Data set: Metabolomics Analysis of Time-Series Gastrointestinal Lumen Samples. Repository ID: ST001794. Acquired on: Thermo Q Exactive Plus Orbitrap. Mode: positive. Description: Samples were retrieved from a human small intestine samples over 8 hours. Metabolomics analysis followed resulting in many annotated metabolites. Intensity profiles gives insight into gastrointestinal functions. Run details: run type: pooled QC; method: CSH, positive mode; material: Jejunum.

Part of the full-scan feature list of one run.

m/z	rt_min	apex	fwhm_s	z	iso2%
608.3964	6.04	5.5e5	5	-	-
653.6577	6.04	4.8e5	4	-	-
764.9638	6.04	3.5e5	2	-	-
149.8742	6.04	2.4e5	4	-	-
215.0261	6.04	1.9e5	3	-	-
187.0622	6.04	4.0e5	2	-	-
152.4380	6.04	3.3e5	4	-	-
168.0575	6.04	2.5e5	4	-	-
710.4841	6.04	2.4e5	5	-	-
957.3883	6.04	2.2e5	5	-	-
335.7279	6.04	1.6e5	2	-	-
1214.9878	6.05	1.1e6	4	1	36
139.1235	6.05	8.1e5	23	-	-
1398.9958	6.05	7.8e5	3	1	-
166.1163	6.05	7.8e5	4	-	-
149.2118	6.05	7.3e5	3	-	-
149.3232	6.05	7.2e5	3	-	-
792.6104	6.05	6.9e5	4	1	-
170.3683	6.05	6.1e5	4	-	-
663.1343	6.05	4.9e5	3	-	-
1356.9484	6.05	4.2e5	2	1	-
639.6418	6.05	4.0e5	6	-	-
152.3265	6.05	3.9e5	4	-	-
177.3808	6.05	3.6e5	6	-	-
750.9361	6.05	3.4e5	4	-	-
149.4349	6.05	3.0e5	3	-	-
617.5170	6.05	2.0e5	6	-	-
231.1238	6.05	1.9e5	4	-	-
750.1725	6.05	1.8e5	5	-	-
166.1117	6.06	1.2e6	4	-	-
177.1252	6.06	1.1e6	5	-	-
706.4977	6.06	9.9e5	5	-	-
187.6422	6.06	8.9e5	5	-	-
191.1462	6.06	8.7e5	5	-	-
170.1221	6.06	8.1e5	4	-	-
772.6321	6.06	7.8e5	4	1	-
191.3914	6.06	7.6e5	5	-	-
187.8877	6.06	7.6e5	5	-	-
663.7705	6.06	6.5e5	4	-	-
177.3761	6.06	5.3e5	6	-	-
191.3968	6.06	5.3e5	5	-	-
187.8929	6.06	4.6e5	5	-	-
170.3728	6.06	3.6e5	4	-	-
231.1104	6.06	2.8e5	5	-	-
663.1596	6.06	2.4e5	4	-	-
166.3629	6.06	2.3e5	4	-	-
860.6353	6.06	2.1e5	5	-	-
889.4017	6.06	2.0e5	5	-	-
251.0478	6.06	9.1e5	4	-	-
328.0827	6.06	6.3e5	4	-	-
233.0370	6.06	5.8e5	4	-	-
723.5110	6.06	5.4e5	5	-	-
680.1533	6.06	2.3e5	3	-	-
750.1867	6.06	2.0e5	4	-	-
1238.9740	6.07	9.9e5	6	-	-
152.0626	6.07	9.6e5	4	-	-
743.3955	6.07	2.6e5	5	-	-
153.0704	6.08	5.1e5	4	-	-
648.4311	6.08	3.7e5	4	-	-
642.5084	6.08	2.1e5	6	-	-
214.1497	6.09	6.3e5	3	-	-
688.4486	6.09	3.0e5	7	-	-
702.4159	6.10	7.7e5	3	-	-
214.0314	6.10	6.5e5	9	-	-
1301.9469	6.10	5.3e5	4	-	-
214.0747	6.10	5.2e5	21	-	-
1075.7169	6.12	5.8e5	5	1	35
198.1776	6.12	3.2e5	6	-	-
773.5405	6.12	1.5e5	3	-	-
794.6144	6.12	5.2e5	6	1	10
655.4725	6.12	3.7e5	3	1	-
703.4163	6.12	2.5e5	3	-	-
217.1057	6.12	1.9e5	14	-	-
608.5271	6.13	6.6e5	5	1	-
294.9401	6.13	2.8e5	15	-	-
196.1804	6.14	1.6e5	6	-	-
214.0714	6.14	3.7e5	19	-	-
613.4832	6.14	2.7e5	4	-	-
196.1599	6.14	1.6e5	23	-	-
398.8993	6.14	1.5e5	14	-	-
520.4744	6.15	2.5e5	4	1	-
548.5065	6.15	1.9e5	4	-	-
258.1509	6.15	1.7e5	13	-	-
759.6407	6.16	2.9e5	5	1	-
595.4721	6.16	1.8e5	4	-	-
252.0467	6.16	1.7e5	9	-	-
436.3284	6.16	1.6e5	4	-	-
618.5486	6.16	1.5e5	5	-	-
284.9114	6.16	1.5e5	3	-	-
214.0343	6.17	7.1e5	7	1	-
214.0680	6.18	2.3e5	6	-	-
135.1021	6.18	5.2e5	10	-	-
608.8793	6.18	2.5e5	15	-	-
689.5149	6.19	4.3e5	4	1	10
278.8945	6.19	1.8e5	14	-	-
718.6376	6.20	2.6e5	5	1	-
214.1131	6.20	1.9e5	4	-	-
429.2419	6.21	7.4e5	17	-	-
704.6215	6.21	4.7e5	6	1	-
762.6042	6.21	4.3e5	6	1	-
